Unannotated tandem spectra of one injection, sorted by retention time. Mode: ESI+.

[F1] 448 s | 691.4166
strong (>30%): 301.1397 413.2640 691.4178

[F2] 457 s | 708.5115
strong (>30%): 663.4498 708.5102
medium (5-30%): 495.2655 551.3262 607.3864
weak (<5%): 439.2007

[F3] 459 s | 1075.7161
strong (>30%): 685.4297 1075.7037
medium (5-30%): 413.2649

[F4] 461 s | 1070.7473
strong (>30%): 663.4508
medium (5-30%): 607.3818 680.4778 1070.7539
weak (<5%): 495.2744 551.3412 607.4015

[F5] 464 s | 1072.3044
strong (>30%): 1072.3048
medium (5-30%): 355.0687 371.1007 429.0883 445.1197 1037.2692
weak (<5%): 221.0862 223.0647 266.9985 281.0498 297.0803 341.0193 415.0302 503.1114 519.1378 577.1302 663.4616 664.4551 665.4626 681.4863 682.4796 799.1824

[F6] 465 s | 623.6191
strong (>30%): 623.6163
medium (5-30%): 59.0640

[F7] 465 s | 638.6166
strong (>30%): 638.6127
medium (5-30%): 59.0630 311.3020
weak (<5%): 283.2727 620.3714 621.4898

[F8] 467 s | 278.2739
strong (>30%): 149.0238 158.0111 205.0862
medium (5-30%): 98.9766 218.0260 261.2448 278.2719
weak (<5%): 218.0489 218.0724 236.0970 243.1120

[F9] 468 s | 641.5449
strong (>30%): 59.0615 251.1146 413.2737 521.2417 581.7986 624.4420 624.5266
medium (5-30%): 59.0652 283.2595 301.1497 399.3295

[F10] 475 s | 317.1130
strong (>30%): 317.1120
medium (5-30%): 256.9616
weak (<5%): 88.1152 97.1065 98.9746 128.9528 128.9596 215.1445 217.1823 264.2505 282.2444 300.2112

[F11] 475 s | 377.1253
strong (>30%): 256.9640 261.0435 377.1282
medium (5-30%): 217.0528 317.0036 317.0300
weak (<5%): 99.0999 256.9980 279.0511 316.9012

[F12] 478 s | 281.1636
strong (>30%): 149.0219 150.0257 151.0278 281.1643
medium (5-30%): 205.0810 206.0878 207.0895
weak (<5%): 121.0276 122.0315 123.0321 220.9845

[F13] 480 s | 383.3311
strong (>30%): 301.1383 383.3306
weak (<5%): 81.0772

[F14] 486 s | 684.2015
strong (>30%): 684.2008
medium (5-30%): 341.0172 355.0682 429.0876
weak (<5%): 147.0630 207.0314 221.0821 266.9974 281.0497 295.0996 371.1012 400.9888 445.1140 474.9978 489.0574 682.0145

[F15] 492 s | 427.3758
strong (>30%): 105.0278 185.1133 315.2526 383.1800 409.2477 410.4005 427.3766
medium (5-30%): 139.1169 203.1320 297.2471

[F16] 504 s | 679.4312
strong (>30%): 511.2415 567.3048 623.3673 679.4379
medium (5-30%): 455.1795
weak (<5%): 399.1152 581.5388 661.4601 662.4697 663.4677

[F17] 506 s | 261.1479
strong (>30%): 98.9752 159.0300 200.0634
medium (5-30%): 99.9793 140.0041 141.0106 159.9951 160.0130 160.0366 177.0759 201.0143 201.0676
weak (<5%): 102.1266

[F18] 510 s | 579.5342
strong (>30%): 301.1396 579.5331

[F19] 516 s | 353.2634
strong (>30%): 74.0970 353.2624
medium (5-30%): 75.1007
weak (<5%): 86.0943 88.1160 111.0505 116.1415 141.0929 232.9149 292.9754 295.0021

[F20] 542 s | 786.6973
strong (>30%): 786.6995
medium (5-30%): 88.1128 207.9976 579.5307
weak (<5%): 396.3022 601.5137 685.4381 699.5800 699.6144 784.1810

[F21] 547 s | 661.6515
strong (>30%): 626.6091
medium (5-30%): 346.3378 360.3516 661.6490
weak (<5%): 644.6252

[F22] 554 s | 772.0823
strong (>30%): 772.0883
medium (5-30%): 352.2177 611.8801 612.8713 612.8909 680.6185
weak (<5%): 114.0884 353.2090 360.3430 431.2715 431.2861 610.8754 613.8787 640.5880 680.6555 711.5494 753.5584

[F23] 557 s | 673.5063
strong (>30%): 638.6134 639.6324
medium (5-30%): 664.6397

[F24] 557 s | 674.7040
strong (>30%): 639.6218
medium (5-30%): 359.3453
weak (<5%): 657.6342

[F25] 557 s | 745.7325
strong (>30%): 88.1119 745.7412
medium (5-30%): 88.0806
weak (<5%): 88.0735

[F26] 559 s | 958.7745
strong (>30%): 680.6166 958.7743
medium (5-30%): 301.1404

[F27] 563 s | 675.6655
strong (>30%): 640.6265
medium (5-30%): 360.3519 675.6600
weak (<5%): 658.6400

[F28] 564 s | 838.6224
strong (>30%): 838.6226
medium (5-30%): 761.5073 773.5292 778.5859 791.5426
weak (<5%): 268.9726 419.2503 521.2415 521.2729 680.6249 721.4665 761.5646 773.5643 778.6340 803.6532 821.5920 821.6036

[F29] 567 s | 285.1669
strong (>30%): 285.1668
medium (5-30%): 155.0311 165.0034 181.0127 226.9906 229.1045
weak (<5%): 59.0607 88.1139 142.0856 173.0404 183.9513 183.9688 184.0952 201.1128 201.1239 224.9759 224.9992 225.0261 225.0436 225.0712 243.1299

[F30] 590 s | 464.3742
strong (>30%): 74.0978 464.3718
medium (5-30%): 447.1089
weak (<5%): 88.1135 102.1279 207.0290 223.0581 301.1468 341.0113 341.0343 343.0144 357.0644 381.2119 391.2933 404.1026 405.1019 429.0941 429.2192 429.2485 429.3181 431.0831 431.1086 446.1985 447.3401 447.4073

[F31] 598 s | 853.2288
strong (>30%): 853.2341
medium (5-30%): 548.7723 549.7789 612.8845 613.8870
weak (<5%): 547.7701 550.7842 580.8354 611.8779 614.8984 793.2750

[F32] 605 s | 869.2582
strong (>30%): 869.2582
medium (5-30%): 564.7986 565.8049 612.8836 613.8890
weak (<5%): 563.7934 566.8057 580.8193 596.8592 597.8562 611.8674

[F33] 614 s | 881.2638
strong (>30%): 881.2644
medium (5-30%): 576.8003 577.8090 578.8128 579.8187 608.8594 609.8658 610.8710
weak (<5%): 575.7877 580.8245 581.8282 581.8480 607.8535 611.8773 612.8825 613.8892 717.0936 821.4467 878.4556

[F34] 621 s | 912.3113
strong (>30%): 912.3076
medium (5-30%): 607.8497 608.8565 609.8614 611.8758 612.8834
weak (<5%): 606.8411 610.8640 613.8871

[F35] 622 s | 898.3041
strong (>30%): 898.2991
medium (5-30%): 593.8352 594.8449 595.8502 596.8505 609.8727 610.8721 611.8707
weak (<5%): 592.8278 597.8675 597.8823 612.8511 612.8842 613.8792 895.4037

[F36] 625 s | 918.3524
strong (>30%): 612.8834 613.8894 614.8973 918.3482
medium (5-30%): 615.5212 615.8939
weak (<5%): 611.9266 915.4184

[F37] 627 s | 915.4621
strong (>30%): 610.8702 611.8765 612.8827 613.8894
medium (5-30%): 609.8653 614.8939
weak (<5%): 912.4101

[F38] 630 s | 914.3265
strong (>30%): 914.3222
medium (5-30%): 609.8633 610.8710 611.8761 612.8805 613.8901
weak (<5%): 608.8569 614.8941 911.4059

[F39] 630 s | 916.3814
strong (>30%): 611.8768 612.8829 613.8890
medium (5-30%): 610.8700
weak (<5%): 614.8914

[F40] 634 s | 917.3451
strong (>30%): 612.8842 917.3436
medium (5-30%): 613.8907
weak (<5%): 611.8740 614.8931

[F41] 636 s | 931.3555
strong (>30%): 931.3594
medium (5-30%): 610.8721 611.8796 626.8992 627.9081 628.9134
weak (<5%): 612.8873 613.8889 625.8808 629.9210

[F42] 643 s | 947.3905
strong (>30%): 947.3880
medium (5-30%): 610.8729 611.8768 642.9274 643.9360 644.9403
weak (<5%): 609.8720 610.9046 611.9144 612.8799 612.9186 613.8792 613.8980 640.9200 644.9117 644.9727 645.9303 645.9536

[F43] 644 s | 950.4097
strong (>30%): 645.9449 950.4042
medium (5-30%): 613.8875
weak (<5%): 612.8813 614.8798 644.9377 646.9491

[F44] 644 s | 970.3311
strong (>30%): 970.3320
medium (5-30%): 621.3075 845.5438 905.6422 910.2346 935.6913
weak (<5%): 791.5396 875.6029 887.6061 905.6118 905.6776 910.4614 940.4897

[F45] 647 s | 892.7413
strong (>30%): 575.3750 827.6576 857.7060 892.7429
medium (5-30%): 323.0963 815.6292 845.6647 875.7191
weak (<5%): 603.4081 799.6331

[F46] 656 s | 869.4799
strong (>30%): 580.5356 581.5401 582.5411
medium (5-30%): 579.5282

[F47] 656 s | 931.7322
strong (>30%): 871.7708 931.7194
medium (5-30%): 872.7742 873.7804
weak (<5%): 80.9492 579.5090 579.5430 602.5369 632.5884 871.8327 896.6324

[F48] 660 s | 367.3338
strong (>30%): 88.1130 89.1161 367.3353

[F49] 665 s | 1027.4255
strong (>30%): 634.9346 1027.4304
medium (5-30%): 633.9276 635.9436 760.0194
weak (<5%): 616.9279 759.0230 902.3472

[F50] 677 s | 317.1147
strong (>30%): 317.1129
medium (5-30%): 256.9650
weak (<5%): 64.9831 89.1152 102.0889 148.0307 174.0670 183.0045 209.0603 214.8899 229.0452 256.9980 257.0217 257.0975 257.9424 257.9594 299.1464

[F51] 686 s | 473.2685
strong (>30%): 413.2645 473.2641
medium (5-30%): 59.0647 261.0320 301.1400 414.2543 414.2751 429.0550
weak (<5%): 88.1147 301.1281 378.9015 412.9856

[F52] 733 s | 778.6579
strong (>30%): 743.6185 778.6574
medium (5-30%): 221.0466 461.2957 473.3274 725.6062 761.6242
weak (<5%): 193.0134 237.0388 489.3259 491.3475 701.5708 713.5751 731.5809

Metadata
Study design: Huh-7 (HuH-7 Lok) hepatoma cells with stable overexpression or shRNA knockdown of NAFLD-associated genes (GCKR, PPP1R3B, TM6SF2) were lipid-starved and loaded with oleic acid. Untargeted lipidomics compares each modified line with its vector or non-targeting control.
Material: lipid standard mixture
Run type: standard
Method: positive mode QTOF lipidomics
Study: Metabolomics Workbench ST000678 - GNPS - Functional genomics study on Non Alcoholic fatty liver disease (NAFLD)
